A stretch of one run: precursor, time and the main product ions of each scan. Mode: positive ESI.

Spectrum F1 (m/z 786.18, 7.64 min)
major (over 20%) at m/z 333.183 607.321.
minor (up to 20%) at m/z 241.121 305.269 331.201 335.222 515.344 589.375 751.295 769.287.

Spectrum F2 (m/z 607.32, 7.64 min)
major (over 20%) at m/z 241.094 257.145 331.160 333.128 497.379 515.455 533.456 589.558.
minor (up to 20%) at m/z 259.209 335.179.

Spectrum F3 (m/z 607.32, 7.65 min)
major (over 20%) at m/z 333.267 515.432 533.378 547.224 589.424.
minor (up to 20%) at m/z 257.119 331.217 335.279 497.341 588.446.

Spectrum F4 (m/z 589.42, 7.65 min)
major (over 20%) at m/z 497.412 515.513 533.405 571.399.
minor (up to 20%) at m/z 307.303 333.229 413.276 473.292 529.240 553.450.

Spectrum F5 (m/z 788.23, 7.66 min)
major (over 20%) at m/z 333.217 334.197 607.415 608.401 752.350.
minor (up to 20%) at m/z 331.149 335.226 590.385 609.474 770.287.

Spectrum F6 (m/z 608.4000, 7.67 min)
major (over 20%) at m/z 333.266 334.286 335.175 497.381 498.342 515.395 516.407 551.224 589.402 590.418.

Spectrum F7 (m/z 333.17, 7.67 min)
major (over 20%) at m/z 159.079 161.127 171.095 241.153.
minor (up to 20%) at m/z 119.011 121.015 133.000 145.109 185.117 259.227.

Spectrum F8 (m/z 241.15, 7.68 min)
major (over 20%) at m/z 131.084 145.091 157.061 159.110 171.109 173.079 185.187 199.075 213.155.
minor (up to 20%) at m/z 117.062.

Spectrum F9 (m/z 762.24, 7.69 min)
major (over 20%) at m/z 309.287 333.223 335.204 565.436 581.353 582.419 583.488.
minor (up to 20%) at m/z 305.153 307.172 727.345.

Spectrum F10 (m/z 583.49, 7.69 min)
major (over 20%) at m/z 309.265 473.147 490.348 491.460 509.398 564.531 565.376.
minor (up to 20%) at m/z 231.197 335.374 539.492.

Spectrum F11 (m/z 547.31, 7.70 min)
major (over 20%) at m/z 529.218 530.216.
minor (up to 20%) at m/z 475.274 501.215 502.256 503.252 519.248 520.291 528.411.

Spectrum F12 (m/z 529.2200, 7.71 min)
major (over 20%) at m/z 486.185 501.232 502.253 514.179.
minor (up to 20%) at m/z 457.249 473.244 485.220 487.232 500.221 515.183.

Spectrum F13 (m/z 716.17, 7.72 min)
major (over 20%) at m/z 517.248 518.455 535.352 536.328 680.581 697.329 698.326.
minor (up to 20%) at m/z 283.184 309.124 310.133.

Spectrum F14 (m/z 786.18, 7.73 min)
major (over 20%) at m/z 331.197 333.220 606.934 607.549 751.280.
minor (up to 20%) at m/z 305.168 335.266 515.484 589.388 769.160.

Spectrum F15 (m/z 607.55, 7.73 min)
major (over 20%) at m/z 241.236 257.072 259.303 333.245 335.212 497.485 515.464 533.333 589.446.
minor (up to 20%) at m/z 331.160.

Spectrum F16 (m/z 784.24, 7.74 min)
major (over 20%) at m/z 331.177 605.367 749.343 765.434.
minor (up to 20%) at m/z 239.253 509.380 523.348 587.529 766.661 767.425.

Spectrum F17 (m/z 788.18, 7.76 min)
major (over 20%) at m/z 331.114 333.237 334.255 607.363 608.405 752.380.
minor (up to 20%) at m/z 332.301 589.375 590.444 751.388.

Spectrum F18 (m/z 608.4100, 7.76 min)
major (over 20%) at m/z 241.044 255.200 257.005 333.334 335.298 497.425 515.527 516.379 589.460 590.503.

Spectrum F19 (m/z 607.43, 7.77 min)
major (over 20%) at m/z 331.149 333.175 335.260 497.335 515.459 589.307.
minor (up to 20%) at m/z 239.249 241.189 257.088 533.395.

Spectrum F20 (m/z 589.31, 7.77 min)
major (over 20%) at m/z 497.360 515.451 533.447 571.217.
minor (up to 20%) at m/z 331.239 333.283 361.211 401.204 479.360 529.195.

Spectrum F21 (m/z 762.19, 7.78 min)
major (over 20%) at m/z 309.305 333.210 335.203 565.518 581.377 582.396 583.425.
minor (up to 20%) at m/z 305.206 491.369 727.454.

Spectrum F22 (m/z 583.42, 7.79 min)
major (over 20%) at m/z 335.195 472.563 473.460 490.348 491.447 547.416 564.553 565.510.
minor (up to 20%) at m/z 337.316 390.344.

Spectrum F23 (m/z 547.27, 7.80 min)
major (over 20%) at m/z 529.239 530.225.
minor (up to 20%) at m/z 501.221 502.245 503.286 518.457 519.312 520.285 528.400.

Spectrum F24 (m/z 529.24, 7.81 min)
major (over 20%) at m/z 486.200 500.228 501.219 502.225 514.206.
minor (up to 20%) at m/z 457.266 473.263 485.222 487.301 515.202.

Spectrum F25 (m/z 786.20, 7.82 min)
major (over 20%) at m/z 331.186 333.226 607.453.
minor (up to 20%) at m/z 305.220 335.274 515.420 589.489 606.750 751.401 769.151.

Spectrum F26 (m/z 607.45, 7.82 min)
major (over 20%) at m/z 241.145 257.063 259.090 331.326 333.236 335.296 497.360 515.438 533.287 589.478.

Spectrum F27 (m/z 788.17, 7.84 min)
major (over 20%) at m/z 333.209 334.245 607.432 608.396.
minor (up to 20%) at m/z 331.186 589.398 590.487 751.336 752.408 769.283.

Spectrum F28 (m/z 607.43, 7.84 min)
major (over 20%) at m/z 241.206 331.199 333.233 335.267 497.411 515.419 516.433 534.321 589.497 590.482.

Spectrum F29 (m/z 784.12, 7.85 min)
major (over 20%) at m/z 331.253 605.364 749.526.
minor (up to 20%) at m/z 513.349 523.430 537.508 587.527 764.811 766.588 767.482.

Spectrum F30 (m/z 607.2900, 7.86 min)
major (over 20%) at m/z 333.186 335.178 497.414 515.368 533.321 589.426.
minor (up to 20%) at m/z 239.173 241.141 257.093 331.184.

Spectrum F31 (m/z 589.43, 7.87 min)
major (over 20%) at m/z 497.348 515.383 533.301 571.445.
minor (up to 20%) at m/z 293.304 333.313 359.311 429.359 514.724 529.194.

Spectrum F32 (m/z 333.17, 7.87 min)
major (over 20%) at m/z 118.984 121.066 159.114 161.128 171.116 241.166.
minor (up to 20%) at m/z 132.961 145.076 173.152 259.127.

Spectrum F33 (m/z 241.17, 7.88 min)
major (over 20%) at m/z 130.979 144.988 157.105 159.111 171.048 173.103 185.085 199.189 213.122.
minor (up to 20%) at m/z 147.031.

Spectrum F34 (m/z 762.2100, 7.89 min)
major (over 20%) at m/z 305.259 309.302 333.178 335.209 565.413 581.339 582.360 583.407.
minor (up to 20%) at m/z 334.250 743.011.

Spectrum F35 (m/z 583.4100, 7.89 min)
major (over 20%) at m/z 309.294 473.334 490.593 491.403 564.454 565.472.
minor (up to 20%) at m/z 231.146 325.874 335.188 509.326.

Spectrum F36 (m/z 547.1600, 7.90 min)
major (over 20%) at m/z 529.239 530.230.
minor (up to 20%) at m/z 501.242 502.238 503.263 518.337 519.266 520.260 528.320.

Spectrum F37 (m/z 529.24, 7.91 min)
major (over 20%) at m/z 485.266 486.233 500.346 501.231 502.194 514.193.
minor (up to 20%) at m/z 457.238 487.287 515.181 529.233.

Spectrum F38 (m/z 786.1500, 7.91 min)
major (over 20%) at m/z 331.232 333.211 607.410.
minor (up to 20%) at m/z 335.297 515.459 589.397 605.360 606.566 751.417 769.114.

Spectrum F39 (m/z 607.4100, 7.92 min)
major (over 20%) at m/z 241.136 257.189 331.146 333.318 335.278 497.365 515.463 589.471.
minor (up to 20%) at m/z 267.091 533.358.

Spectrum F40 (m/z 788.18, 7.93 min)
major (over 20%) at m/z 333.217 334.225 607.428 608.421.
minor (up to 20%) at m/z 331.175 332.310 589.403 590.471 751.348 752.439.

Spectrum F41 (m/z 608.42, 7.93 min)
major (over 20%) at m/z 257.095 259.127 333.169 334.329 335.294 515.495 516.371 533.361 589.342 590.358.

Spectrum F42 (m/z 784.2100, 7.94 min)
major (over 20%) at m/z 331.265 605.450 749.376.
minor (up to 20%) at m/z 239.181 257.189 495.429 513.433 587.396 766.534 767.478.

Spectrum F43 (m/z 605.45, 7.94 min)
major (over 20%) at m/z 257.313 291.305 329.220 331.203 333.234 403.355 495.428 513.403 531.358 587.476.

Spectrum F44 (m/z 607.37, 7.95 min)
major (over 20%) at m/z 333.255 335.224 497.376 515.363 589.423.
minor (up to 20%) at m/z 241.206 257.081 259.102 331.168 533.406.

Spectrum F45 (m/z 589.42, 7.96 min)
major (over 20%) at m/z 497.461 515.434 533.457 571.204.
minor (up to 20%) at m/z 331.299 373.213 473.405 479.273 514.740 529.409.

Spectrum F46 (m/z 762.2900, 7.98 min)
major (over 20%) at m/z 309.290 333.207 335.243 565.464 581.574 582.577 583.433.
minor (up to 20%) at m/z 305.212 334.297 727.375.

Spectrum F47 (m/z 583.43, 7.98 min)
major (over 20%) at m/z 335.339 473.487 491.370 564.410 565.495.
minor (up to 20%) at m/z 309.230 333.347 472.701 490.517 509.481.

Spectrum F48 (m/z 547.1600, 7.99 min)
major (over 20%) at m/z 529.238 530.211.
minor (up to 20%) at m/z 475.399 501.217 502.269 503.271 518.350 519.285 520.251 528.372.

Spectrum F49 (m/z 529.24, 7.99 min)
major (over 20%) at m/z 486.195 500.313 501.210 502.230 514.173.
minor (up to 20%) at m/z 457.224 473.236 485.216 487.222 515.262.

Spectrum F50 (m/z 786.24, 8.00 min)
major (over 20%) at m/z 331.138 333.306 607.395.
minor (up to 20%) at m/z 257.112 332.221 335.278 515.402 589.394 606.601 751.376.

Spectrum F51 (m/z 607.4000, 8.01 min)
major (over 20%) at m/z 241.161 257.162 331.150 333.181 335.290 497.475 515.361 533.390 589.474.
minor (up to 20%) at m/z 588.409.

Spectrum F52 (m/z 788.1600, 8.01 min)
major (over 20%) at m/z 333.232 334.332 607.424 608.391 751.423 752.453.
minor (up to 20%) at m/z 331.187 589.405 590.521 769.120.

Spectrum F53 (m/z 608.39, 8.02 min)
major (over 20%) at m/z 241.259 331.070 333.224 335.315 497.395 515.431 516.495 533.314 589.414 590.373.

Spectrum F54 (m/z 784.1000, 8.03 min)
major (over 20%) at m/z 331.167 605.361 749.316.
minor (up to 20%) at m/z 239.215 257.072 495.450 513.451 587.467 766.675 767.470.

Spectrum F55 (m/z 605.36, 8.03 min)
major (over 20%) at m/z 229.174 257.209 307.267 331.207 333.221 429.449 453.257 513.250 531.525 587.519.

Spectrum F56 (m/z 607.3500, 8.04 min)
major (over 20%) at m/z 333.262 497.339 515.225 589.387.
minor (up to 20%) at m/z 257.160 331.302 335.257 533.378 547.277 588.341.

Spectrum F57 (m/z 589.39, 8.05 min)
major (over 20%) at m/z 497.321 515.398 571.473.
minor (up to 20%) at m/z 331.352 413.423 514.432 532.330 533.479 561.441 570.414.

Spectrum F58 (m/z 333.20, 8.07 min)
major (over 20%) at m/z 119.040 120.981 133.013 144.995 158.985 161.057 171.022 185.117 241.157.
minor (up to 20%) at m/z 173.143.

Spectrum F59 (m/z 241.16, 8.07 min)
major (over 20%) at m/z 131.137 145.110 157.099 159.082 170.988 173.159 185.074 199.056 213.198.
minor (up to 20%) at m/z 143.130.

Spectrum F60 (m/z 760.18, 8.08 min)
major (over 20%) at m/z 305.233 331.235 333.270 563.309 580.483 581.450 727.574 741.063.
minor (up to 20%) at m/z 281.133 742.234.

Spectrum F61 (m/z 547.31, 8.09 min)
major (over 20%) at m/z 529.209 530.203.
minor (up to 20%) at m/z 475.316 501.215 502.268 503.283 518.353 519.246 520.293 528.377.

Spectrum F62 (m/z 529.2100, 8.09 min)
major (over 20%) at m/z 485.234 486.231 500.294 501.241 502.238 514.182.
minor (up to 20%) at m/z 457.341 473.231 487.309 515.273.

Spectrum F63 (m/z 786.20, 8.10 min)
major (over 20%) at m/z 331.191 333.206 606.631 607.474 751.462.
minor (up to 20%) at m/z 332.307 335.266 515.404 589.453 605.407.

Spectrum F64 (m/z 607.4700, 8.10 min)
major (over 20%) at m/z 211.112 239.169 241.119 331.230 333.280 335.258 497.536 515.435 533.517 589.415.

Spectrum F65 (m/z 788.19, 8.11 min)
major (over 20%) at m/z 331.188 333.231 334.235 607.390 608.475 752.461.
minor (up to 20%) at m/z 332.346 590.419 751.383 769.333.

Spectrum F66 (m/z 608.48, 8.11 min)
major (over 20%) at m/z 331.218 333.337 335.278 497.266 498.332 515.398 516.335 533.365 589.468 590.464.

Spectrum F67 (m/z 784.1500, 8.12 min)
major (over 20%) at m/z 331.174 605.330 749.331.
minor (up to 20%) at m/z 239.176 257.165 333.174 495.381 513.434 587.405 766.633.

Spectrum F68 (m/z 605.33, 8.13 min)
major (over 20%) at m/z 255.203 257.172 331.265 333.332 495.424 513.440 531.404 587.433.
minor (up to 20%) at m/z 211.103 215.151.

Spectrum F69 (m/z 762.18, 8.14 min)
major (over 20%) at m/z 305.160 307.190 309.208 333.237 334.264 335.215 581.325 582.376 583.380 725.357.

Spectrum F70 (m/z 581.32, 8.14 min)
major (over 20%) at m/z 242.123 293.019 297.224 333.257 335.258 365.345 485.370 489.414 563.430 564.454.

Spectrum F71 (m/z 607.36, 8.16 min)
major (over 20%) at m/z 333.261 335.354 497.360 515.296 589.355.
minor (up to 20%) at m/z 241.104 257.116 331.119 533.416 547.296.

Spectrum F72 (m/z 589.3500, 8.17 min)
major (over 20%) at m/z 497.375 514.258 515.348 529.298 533.412 571.108.
minor (up to 20%) at m/z 331.300 530.391 532.323 557.273.

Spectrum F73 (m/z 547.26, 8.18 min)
major (over 20%) at m/z 529.228 530.207.
minor (up to 20%) at m/z 475.408 501.163 502.262 503.305 518.452 519.311 520.241 528.366.

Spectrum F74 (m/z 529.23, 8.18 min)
major (over 20%) at m/z 485.252 486.206 500.247 501.221 502.328 514.196.
minor (up to 20%) at m/z 457.286 487.244 513.354 515.205.

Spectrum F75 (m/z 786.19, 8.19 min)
major (over 20%) at m/z 331.206 333.215 606.471 607.431.
minor (up to 20%) at m/z 332.386 515.472 589.408 605.288 750.300 751.414.

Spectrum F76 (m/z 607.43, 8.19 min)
major (over 20%) at m/z 331.290 333.300 497.378 515.461 533.444 588.422 589.409.
minor (up to 20%) at m/z 241.093 255.156 257.188.

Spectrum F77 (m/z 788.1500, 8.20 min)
major (over 20%) at m/z 331.156 333.208 334.222 607.393 608.404 751.362 752.322.
minor (up to 20%) at m/z 335.223 589.463 769.308.

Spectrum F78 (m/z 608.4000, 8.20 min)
major (over 20%) at m/z 255.198 257.041 331.218 333.291 497.494 515.446 516.358 534.400 589.469 590.484.

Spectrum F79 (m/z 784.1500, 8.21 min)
major (over 20%) at m/z 331.225 605.347 749.324.
minor (up to 20%) at m/z 239.159 257.194 333.222 495.469 513.323 587.476 767.234.

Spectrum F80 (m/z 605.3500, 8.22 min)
major (over 20%) at m/z 225.147 237.176 257.141 329.291 331.228 485.277 495.308 513.443 531.466 587.436.

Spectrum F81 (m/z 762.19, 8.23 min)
major (over 20%) at m/z 305.230 307.240 309.296 333.182 335.292 581.355 582.439 583.462.
minor (up to 20%) at m/z 565.425 725.335.

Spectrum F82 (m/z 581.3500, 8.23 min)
major (over 20%) at m/z 213.033 241.266 317.052 471.418 472.399 489.346 490.403 545.480 563.472 564.446.

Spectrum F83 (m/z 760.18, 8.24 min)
major (over 20%) at m/z 281.010 508.515 509.563 536.821 671.550 672.562 727.430 740.489 741.394 742.300.

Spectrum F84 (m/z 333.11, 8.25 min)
major (over 20%) at m/z 119.025 120.962 159.139 161.042 171.085 173.099 241.143 259.223.
minor (up to 20%) at m/z 133.106 240.239.

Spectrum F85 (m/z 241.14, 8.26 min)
major (over 20%) at m/z 131.106 132.989 145.108 157.128 159.116 171.141 173.102 185.132 199.090 213.166.

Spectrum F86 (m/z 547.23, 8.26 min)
major (over 20%) at m/z 528.491 529.247 530.189.
minor (up to 20%) at m/z 475.359 501.222 502.248 503.307 518.259 519.269 520.287.

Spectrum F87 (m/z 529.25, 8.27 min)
major (over 20%) at m/z 486.195 500.319 501.221 502.234 514.213.
minor (up to 20%) at m/z 457.244 473.221 485.256 487.303 515.210.

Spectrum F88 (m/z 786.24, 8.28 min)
major (over 20%) at m/z 331.167 333.242 606.408 607.389.
minor (up to 20%) at m/z 332.302 515.362 589.399 605.401 750.409 751.426.

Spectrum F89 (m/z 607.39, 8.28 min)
major (over 20%) at m/z 239.183 257.236 331.198 333.241 497.280 515.453 589.425.
minor (up to 20%) at m/z 334.241 533.582 588.469.

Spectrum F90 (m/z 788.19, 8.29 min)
major (over 20%) at m/z 333.226 334.281 607.393 608.415 752.471.
minor (up to 20%) at m/z 331.174 515.375 590.473 751.314 768.996.

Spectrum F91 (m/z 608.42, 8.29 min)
major (over 20%) at m/z 331.349 333.240 334.127 335.304 487.370 497.383 515.449 516.514 589.445 590.493.

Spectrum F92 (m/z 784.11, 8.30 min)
major (over 20%) at m/z 331.165 605.372 749.409.
minor (up to 20%) at m/z 239.125 257.207 333.332 495.327 513.305 587.452 767.400.

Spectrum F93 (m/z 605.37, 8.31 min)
major (over 20%) at m/z 239.130 257.172 331.187 495.330 513.387 531.453 587.359.
minor (up to 20%) at m/z 241.102 333.109 485.177.

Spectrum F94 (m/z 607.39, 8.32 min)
major (over 20%) at m/z 257.154 331.235 333.253 497.281 515.410 588.684 589.404 590.362.
minor (up to 20%) at m/z 241.200 533.398.

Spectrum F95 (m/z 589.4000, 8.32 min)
major (over 20%) at m/z 497.467 515.542 529.403 533.423.
minor (up to 20%) at m/z 331.206 361.144 496.793 530.363 570.626 571.541.

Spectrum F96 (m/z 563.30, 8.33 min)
major (over 20%) at m/z 491.273 501.243 502.273 519.244 520.234 545.257.
minor (up to 20%) at m/z 492.318 517.239 518.270 535.283.

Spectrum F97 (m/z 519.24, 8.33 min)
major (over 20%) at m/z 475.213 476.218 490.355 491.239 492.255 501.201.
minor (up to 20%) at m/z 463.251 489.116 502.292 504.258.

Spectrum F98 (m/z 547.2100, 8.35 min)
major (over 20%) at m/z 529.226 530.187.
minor (up to 20%) at m/z 475.293 501.237 502.210 503.342 518.240 519.257 520.263 528.253.

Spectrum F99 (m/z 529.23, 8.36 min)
major (over 20%) at m/z 485.262 486.224 500.231 501.235 502.220 514.200.
minor (up to 20%) at m/z 457.268 473.251 487.292 515.219.

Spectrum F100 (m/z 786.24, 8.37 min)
major (over 20%) at m/z 331.144 333.221 606.407 607.477.
minor (up to 20%) at m/z 332.228 589.528 605.379 750.472 751.384 769.163.

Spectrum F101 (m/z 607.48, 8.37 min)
major (over 20%) at m/z 239.262 257.167 333.293 335.357 514.427 515.358 523.395 533.481 588.500 589.435.

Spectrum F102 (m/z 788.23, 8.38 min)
major (over 20%) at m/z 333.209 334.245 607.460 608.494.
minor (up to 20%) at m/z 331.211 332.250 335.286 590.442 752.440 769.317.

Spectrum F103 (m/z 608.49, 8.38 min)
major (over 20%) at m/z 257.153 333.223 334.289 335.391 498.380 516.435 533.388 534.399 589.358 590.351.

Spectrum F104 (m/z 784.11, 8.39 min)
major (over 20%) at m/z 331.154 605.356 749.412.
minor (up to 20%) at m/z 239.217 257.212 333.189 513.419 587.482 766.584 767.342.

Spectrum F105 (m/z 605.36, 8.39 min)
major (over 20%) at m/z 239.204 255.166 257.217 331.196 495.397 513.404 587.410.
minor (up to 20%) at m/z 333.270 531.547 535.412.

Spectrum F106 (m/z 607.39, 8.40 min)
major (over 20%) at m/z 331.239 333.269 515.307 588.448 589.456.
minor (up to 20%) at m/z 257.127 259.081 335.313 497.231 533.432.

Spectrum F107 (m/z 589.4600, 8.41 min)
major (over 20%) at m/z 497.476 514.387 515.413 529.093 533.469 571.484 572.333.
minor (up to 20%) at m/z 239.163 498.267 531.388.

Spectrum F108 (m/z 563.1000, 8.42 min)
major (over 20%) at m/z 491.251 492.239 501.246 502.239 519.240 520.319 545.141.
minor (up to 20%) at m/z 518.197 535.258 546.198.

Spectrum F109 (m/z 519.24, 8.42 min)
major (over 20%) at m/z 475.210 476.279 491.239 492.302 501.176.
minor (up to 20%) at m/z 463.277 489.342 490.262 502.228 504.197.

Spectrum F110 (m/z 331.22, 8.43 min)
major (over 20%) at m/z 128.926 154.981 161.081 215.041 239.123 257.211 313.154.
minor (up to 20%) at m/z 133.039 169.105 183.083.

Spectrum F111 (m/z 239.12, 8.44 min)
major (over 20%) at m/z 129.056 143.093 155.067 169.063 183.060 184.088 197.129 211.037 212.092.
minor (up to 20%) at m/z 198.244.

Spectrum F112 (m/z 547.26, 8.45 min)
major (over 20%) at m/z 529.233 530.172.
minor (up to 20%) at m/z 475.247 501.144 502.278 503.278 518.601 519.286 520.262 528.254.

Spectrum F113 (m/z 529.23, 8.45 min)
major (over 20%) at m/z 486.226 500.317 501.232 502.252 514.216.
minor (up to 20%) at m/z 457.234 473.196 485.199 487.252 515.212.

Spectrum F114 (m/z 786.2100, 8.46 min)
major (over 20%) at m/z 331.173 332.274 333.246 605.325 606.389 607.372.
minor (up to 20%) at m/z 257.114 589.452 750.342 751.443.

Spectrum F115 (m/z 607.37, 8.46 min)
major (over 20%) at m/z 213.141 241.101 257.050 331.279 333.174 496.393 514.359 515.482 533.418 589.409.

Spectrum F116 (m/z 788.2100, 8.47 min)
major (over 20%) at m/z 333.205 334.274 607.410 608.377.
minor (up to 20%) at m/z 331.234 335.277 590.397 751.277 752.434 769.333.

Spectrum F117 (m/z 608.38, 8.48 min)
major (over 20%) at m/z 257.246 259.154 331.111 333.245 336.385 515.317 516.430 534.440 589.343 590.453.

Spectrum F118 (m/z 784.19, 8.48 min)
major (over 20%) at m/z 331.249 605.382 749.358.
minor (up to 20%) at m/z 239.130 257.114 333.240 495.351 513.423 587.450 766.538.

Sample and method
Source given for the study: Uncultured marine microbial community
MS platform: LTQ
Setting: water column depth 140 m
Material: marine particulate organic matter
Method: positive ionization, LTQ
Extract: intact polar lipids
Data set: Intact Polar Lipids from Marine Particulate Org Surface
Repository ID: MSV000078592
